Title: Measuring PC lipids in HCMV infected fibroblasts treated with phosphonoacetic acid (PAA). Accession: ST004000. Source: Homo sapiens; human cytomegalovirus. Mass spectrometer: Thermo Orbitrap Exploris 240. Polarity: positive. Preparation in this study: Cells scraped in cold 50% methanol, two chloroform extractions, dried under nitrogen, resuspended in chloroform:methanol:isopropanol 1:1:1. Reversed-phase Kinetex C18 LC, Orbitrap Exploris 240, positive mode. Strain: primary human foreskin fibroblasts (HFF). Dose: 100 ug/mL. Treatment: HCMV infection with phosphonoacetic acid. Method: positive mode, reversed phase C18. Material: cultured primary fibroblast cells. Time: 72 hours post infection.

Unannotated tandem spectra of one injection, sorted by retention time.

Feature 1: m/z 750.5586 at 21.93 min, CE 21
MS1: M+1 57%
[88.1121 1000] [750.5581 544] [663.4563 10] [283.7022 10]

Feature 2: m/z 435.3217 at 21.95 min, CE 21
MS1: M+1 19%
[98.9841 1000] [435.3261 814] [384.1368 750] [90.8803 714] [261.8825 696] [135.0079 690] [226.9336 687] [251.1010 665] [194.8294 651] [147.1283 636]

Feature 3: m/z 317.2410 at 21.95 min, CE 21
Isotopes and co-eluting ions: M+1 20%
[102.1275 1000] [101.9907 248] [184.2133 247] [187.7840 209]

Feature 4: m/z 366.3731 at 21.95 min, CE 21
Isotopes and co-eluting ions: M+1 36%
[366.3728 1000] [284.2946 99]

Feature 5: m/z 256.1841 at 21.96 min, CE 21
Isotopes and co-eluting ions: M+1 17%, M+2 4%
[256.1841 1000] [194.0093 41] [157.0794 6] [125.1073 6]

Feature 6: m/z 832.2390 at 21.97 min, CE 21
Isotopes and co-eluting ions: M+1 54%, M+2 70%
[832.2398 1000] [355.0699 519] [203.0849 300] [299.0619 221] [281.0517 128] [221.0848 127] [149.0454 81] [239.0944 80] [285.0099 80] [359.0288 78] [415.0353 78] [172.1961 62] [229.2677 61] [617.8962 58] [329.3072 57] [597.4946 56] [712.4085 56] [670.5130 54]

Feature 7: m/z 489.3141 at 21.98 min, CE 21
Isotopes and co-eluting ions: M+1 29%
[489.3152 1000] [133.0859 378] [480.8010 280] [177.1127 209] [243.1510 85] [481.3036 73] [401.3950 69] [221.1389 65] [377.1862 65] [199.1253 62] [130.1609 60] [298.7165 60] [154.0478 54] [234.2292 50]

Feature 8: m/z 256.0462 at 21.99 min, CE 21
[256.0460 1000] [194.0093 578] [125.1073 93] [157.0793 64]

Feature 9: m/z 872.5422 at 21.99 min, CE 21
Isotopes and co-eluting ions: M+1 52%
[872.5441 1000] [133.0862 267] [209.2013 246] [177.1118 86] [855.5081 78] [511.2798 70] [665.3140 62] [442.4202 57] [546.3204 52]

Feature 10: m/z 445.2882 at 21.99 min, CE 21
[445.2880 1000] [436.7746 754] [133.0858 460] [177.1124 339] [437.2761 237] [199.1250 233] [429.0894 232] [221.1390 210] [359.0284 174] [341.0182 113] [263.1872 108] [208.8709 104] [410.6626 91]

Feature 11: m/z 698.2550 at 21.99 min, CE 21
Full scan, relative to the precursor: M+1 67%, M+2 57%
[698.2541 1000] [295.1034 492] [133.0858 375] [221.0842 339] [369.1208 327] [225.0427 327] [89.0599 308] [149.0443 264] [262.2964 240] [105.0697 232] [519.7894 214] [275.1294 212] [232.0924 206] [176.0891 200] [294.7197 199] [74.8940 198] [249.7543 192] [184.9700 186] [372.1321 180] [401.3230 179] [246.1518 175]

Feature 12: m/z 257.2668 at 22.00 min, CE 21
[257.2669 1000] [195.0126 32] [98.0325 21] [145.1202 18] [242.1293 16] [107.1041 15]

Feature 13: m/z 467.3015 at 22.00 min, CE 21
[408.7873 1000] [467.3017 974] [458.7869 551] [426.7984 522] [318.7915 435] [133.0858 393] [177.1124 257] [363.7906 168] [199.1245 167] [459.2907 137] [221.1374 91] [450.2785 91] [439.8944 90] [201.1830 86] [287.1744 81] [444.0628 79] [202.9832 77]

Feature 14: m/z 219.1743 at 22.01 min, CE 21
[219.1743 1000] [82.9449 43] [210.1653 36] [130.0893 34] [111.1330 33] [121.1352 32] [161.9207 32] [117.0662 31] [109.9410 31]

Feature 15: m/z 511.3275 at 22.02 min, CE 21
[511.3271 1000] [133.0858 375] [502.8146 290] [177.1122 155] [503.3143 129] [221.1385 125] [199.1248 79] [155.0991 77] [265.1654 56] [319.8233 55] [348.8932 53] [182.8871 50] [322.9012 48] [233.9391 44]

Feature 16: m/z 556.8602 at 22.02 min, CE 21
[133.0858 1000] [89.0597 838] [556.8568 519] [149.0233 506] [216.9228 386] [206.9674 384] [320.6855 370] [226.9503 321] [301.8673 319]

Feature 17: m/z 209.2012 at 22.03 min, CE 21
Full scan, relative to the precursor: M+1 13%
[209.2010 1000] [149.0233 20] [127.1229 6]

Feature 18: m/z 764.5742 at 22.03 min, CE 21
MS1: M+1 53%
[102.1277 1000] [764.5740 327] [551.3254 14] [309.1512 12] [343.0898 11] [240.1348 11] [397.6603 10] [548.6285 10]

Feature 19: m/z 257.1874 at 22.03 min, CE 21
[257.1876 1000] [195.0127 38] [62.0596 13] [176.9803 13] [249.9772 13] [118.9751 13]

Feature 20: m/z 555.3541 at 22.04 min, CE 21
[555.3536 1000] [133.0860 434] [177.1118 189] [546.8401 153] [221.1387 104] [371.2509 43] [305.7005 42] [392.1871 41] [146.9173 39]

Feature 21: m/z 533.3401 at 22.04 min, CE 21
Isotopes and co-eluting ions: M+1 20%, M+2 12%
[533.3402 1000] [133.0858 447] [177.1118 189] [524.8252 142] [525.3275 130] [221.1391 71] [199.1256 46] [186.8677 41]

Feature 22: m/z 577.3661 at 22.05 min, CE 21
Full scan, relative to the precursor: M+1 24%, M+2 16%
[577.3674 1000] [133.0860 234] [177.1123 108] [568.8539 104] [569.3516 49] [444.2755 38] [199.1258 36] [201.0345 33] [396.0623 33] [190.1933 32] [560.6806 29] [220.2217 29] [181.1578 29] [140.1654 27]

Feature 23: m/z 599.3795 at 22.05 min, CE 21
[599.3795 1000] [133.0859 254] [177.1123 132] [590.8649 116] [221.1381 70] [580.5545 46] [580.7601 43] [400.0739 40] [310.1424 40] [369.3436 39] [373.0439 38]

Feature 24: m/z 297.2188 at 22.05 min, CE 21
[297.2189 1000] [208.1886 334] [125.1073 162] [207.1854 131] [126.1106 63] [90.9767 44] [56.9124 36] [54.0285 32] [52.9166 31]

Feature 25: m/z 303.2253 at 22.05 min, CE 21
[102.1278 1000] [251.7432 334] [98.0774 295] [128.1358 278] [159.8665 268]

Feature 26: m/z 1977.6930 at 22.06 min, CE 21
[190.9119 1000] [1967.2228 997] [681.2108 915] [306.7637 819] [1209.2814 805] [161.3225 794]

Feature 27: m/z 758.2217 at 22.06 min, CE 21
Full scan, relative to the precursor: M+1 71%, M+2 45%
[758.2215 1000] [299.0616 211] [281.0513 169] [415.0364 165] [429.0889 138] [184.0731 114] [355.0693 107] [359.0290 95] [503.1070 92] [149.0449 74] [341.0188 56] [221.0846 54] [225.0437 46] [239.0949 31] [369.9944 26] [110.8975 23] [207.0906 21] [106.0512 21] [290.8792 21]

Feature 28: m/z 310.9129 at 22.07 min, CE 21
[207.1856 1000] [125.1073 450] [208.1889 161] [174.9380 121] [118.9804 57] [106.9506 55] [125.0212 53] [129.0484 50] [185.1892 48]

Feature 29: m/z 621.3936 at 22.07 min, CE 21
[621.3930 1000] [133.0860 231] [177.1122 175] [612.8779 84] [530.8961 52] [521.6740 44] [145.0933 43] [356.7696 42] [446.4654 41]

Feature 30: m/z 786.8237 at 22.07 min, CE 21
[184.0738 1000] [242.9259 488] [89.0599 442] [180.8226 338] [199.9277 320] [435.8251 296]

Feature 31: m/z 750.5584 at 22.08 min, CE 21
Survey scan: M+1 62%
[88.1120 1000] [750.5590 583] [607.3821 28] [335.2767 23] [297.3433 22] [182.9333 22] [185.0762 21] [147.1357 20]

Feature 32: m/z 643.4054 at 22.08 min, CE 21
[643.4060 1000] [634.8923 136] [221.1385 96] [177.1121 81] [473.3266 42] [504.0081 41]

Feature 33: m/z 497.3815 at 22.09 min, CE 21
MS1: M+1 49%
[497.3814 1000] [335.9208 96] [91.9265 87]

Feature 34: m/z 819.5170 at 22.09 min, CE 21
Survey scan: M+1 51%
[819.5070 1000] [808.7566 689] [656.0046 553] [386.6720 535] [207.2061 532]

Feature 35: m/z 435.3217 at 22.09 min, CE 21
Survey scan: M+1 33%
[435.3224 1000] [288.7226 965] [230.1990 848] [89.0597 785] [394.1094 756] [132.1179 709] [53.0579 689]

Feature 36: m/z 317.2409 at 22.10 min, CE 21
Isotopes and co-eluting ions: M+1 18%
[102.1278 1000] [70.0201 238] [237.7265 236]

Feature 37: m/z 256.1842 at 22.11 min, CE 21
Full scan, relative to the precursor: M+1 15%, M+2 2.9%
[256.1840 1000] [194.0092 56] [120.0031 15] [125.1073 8]

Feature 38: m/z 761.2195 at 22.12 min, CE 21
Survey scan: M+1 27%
[761.2210 1000] [184.0736 360] [226.9513 120] [301.0593 93] [416.3350 84] [336.7447 83] [133.9666 79] [281.1611 76] [165.9981 70] [207.1116 70]

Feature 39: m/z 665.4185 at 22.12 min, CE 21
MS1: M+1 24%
[665.4156 1000] [177.1124 107] [609.3986 88] [645.5078 76] [221.1387 67] [656.9094 65] [155.8257 62] [199.1247 59] [570.4241 49] [587.3804 49] [278.1377 47] [156.9179 46]

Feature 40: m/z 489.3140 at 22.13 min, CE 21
[489.3154 1000] [133.0861 353] [480.8003 275] [377.1897 164] [481.3044 107] [177.1119 100] [417.2158 84] [149.9229 83] [334.6786 80] [116.0854 78] [262.9084 75]

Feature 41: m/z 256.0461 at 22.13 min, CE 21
[256.0459 1000] [194.0092 652] [120.0030 213] [88.0757 49]

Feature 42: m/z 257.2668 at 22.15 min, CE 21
[257.2669 1000] [195.0126 61] [196.0054 35] [178.1250 18] [183.7786 17] [94.0467 17] [181.9866 16] [56.9589 16]

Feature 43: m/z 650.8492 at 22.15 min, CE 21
[133.0858 1000] [87.0441 685] [302.8406 635] [103.0856 623] [508.8681 587] [238.2615 582] [347.9385 580]

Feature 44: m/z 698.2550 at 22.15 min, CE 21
[698.2562 1000] [369.1218 511] [295.1036 374] [149.0453 284] [221.0838 251] [239.0947 250] [337.1820 202] [610.7218 192] [133.0860 173] [76.0100 160] [106.0362 149]

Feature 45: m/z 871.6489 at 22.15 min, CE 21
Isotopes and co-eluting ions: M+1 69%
[209.2010 1000] [664.0426 156] [709.1035 156] [617.5202 135] [377.7711 132] [242.9475 129] [703.2269 129] [123.9418 119] [193.7768 119] [309.8855 117] [442.9693 112]

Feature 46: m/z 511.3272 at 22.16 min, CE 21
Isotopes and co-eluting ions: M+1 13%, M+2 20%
[511.3275 1000] [133.0859 416] [502.8141 209] [177.1127 199] [503.3172 130] [181.0858 126] [124.0805 121] [487.8132 115] [261.9389 108] [495.0412 103] [474.3040 101]

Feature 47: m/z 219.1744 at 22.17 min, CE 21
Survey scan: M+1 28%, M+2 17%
[219.1742 1000] [219.1381 204] [219.1859 134] [219.1493 39] [219.1123 39]

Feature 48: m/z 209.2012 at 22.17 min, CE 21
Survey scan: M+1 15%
[209.2010 1000] [149.0234 17]

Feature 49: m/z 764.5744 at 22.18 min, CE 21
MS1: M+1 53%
[102.1277 1000] [764.5740 330] [91.8876 34] [132.9190 32] [488.8003 31]

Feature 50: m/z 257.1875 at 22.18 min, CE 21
[257.1876 1000] [203.0850 79] [195.0133 49] [194.0095 23] [141.1105 15] [139.8910 15] [210.9762 15] [162.9675 14] [171.0487 14]

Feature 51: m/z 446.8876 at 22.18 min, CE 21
[149.0235 1000] [325.8608 680] [391.3430 643] [53.0340 625]

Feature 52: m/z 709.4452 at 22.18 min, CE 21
[709.4435 1000] [197.9137 98] [369.7615 97] [177.1128 89] [460.8747 85] [416.7394 77]

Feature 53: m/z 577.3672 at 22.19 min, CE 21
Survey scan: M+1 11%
[577.3671 1000] [133.0860 135] [177.1125 79] [568.8544 77] [221.1387 56] [186.9814 51] [512.2876 48] [205.8095 47] [195.8934 44]

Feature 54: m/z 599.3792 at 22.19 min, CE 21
[599.3806 1000] [133.0860 192] [177.1124 122] [590.8688 59] [363.7418 59] [489.8467 56] [368.0789 48] [299.2271 46] [528.0195 45] [366.2800 43] [175.7920 41] [152.0223 40]

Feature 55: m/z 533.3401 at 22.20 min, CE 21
[533.3384 1000] [133.0859 239] [524.8271 128] [177.1122 125] [391.9417 90] [395.4052 82] [258.1325 82] [142.1231 77] [127.8733 76] [240.9337 71]

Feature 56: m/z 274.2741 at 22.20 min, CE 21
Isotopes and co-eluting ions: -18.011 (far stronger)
[274.2740 1000] [193.4333 61] [237.5432 54] [83.5685 52] [86.4602 51] [146.4462 48] [68.4372 48] [100.0828 45] [50.7952 45]

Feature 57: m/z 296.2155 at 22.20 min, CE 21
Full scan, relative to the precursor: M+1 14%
[208.1890 1000] [125.1075 597] [207.1857 518] [126.1106 249] [285.7041 172] [187.1448 159] [116.8625 158] [60.0729 138] [64.9774 133] [80.0607 127]

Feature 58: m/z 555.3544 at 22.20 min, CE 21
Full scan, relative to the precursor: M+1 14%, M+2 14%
[555.3532 1000] [133.0859 322] [547.3416 151] [177.1124 133] [221.1382 100] [122.1520 94] [479.5751 90] [534.6368 89] [168.0169 87] [120.0031 86] [199.1257 85] [303.8223 83] [332.9528 81]

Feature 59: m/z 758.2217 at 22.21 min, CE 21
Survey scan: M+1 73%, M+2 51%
[758.2208 1000] [299.0616 309] [281.0503 162] [429.0875 142] [415.0357 141] [503.1077 128] [359.0281 126] [355.0695 123] [149.0447 82] [221.0840 63] [225.0424 51] [341.0172 48] [184.0735 36] [344.9758 27] [239.0945 27] [167.0557 26] [100.9326 24] [148.8195 21] [117.9027 21] [346.3348 20]

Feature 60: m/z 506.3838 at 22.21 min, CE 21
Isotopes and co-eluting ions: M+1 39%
[158.9802 1000] [400.0594 759] [328.7003 746] [496.7776 677]

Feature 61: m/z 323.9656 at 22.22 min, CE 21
[120.0033 1000] [203.0851 686] [207.1854 320] [323.9651 214] [136.9745 117] [81.8697 115] [184.0749 103] [155.8726 102] [100.0599 99]

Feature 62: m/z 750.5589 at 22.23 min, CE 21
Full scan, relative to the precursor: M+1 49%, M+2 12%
[88.1121 1000] [750.5549 549] [100.8740 92] [507.4149 91] [314.9724 83] [174.1198 83] [290.2612 77] [330.0649 73] [111.8414 66]

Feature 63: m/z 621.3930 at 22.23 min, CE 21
[621.3923 1000] [133.0856 293] [612.8794 97] [177.1122 89] [221.1384 74] [390.1239 64] [594.8130 64] [210.0549 56] [293.1888 55] [430.9708 52]
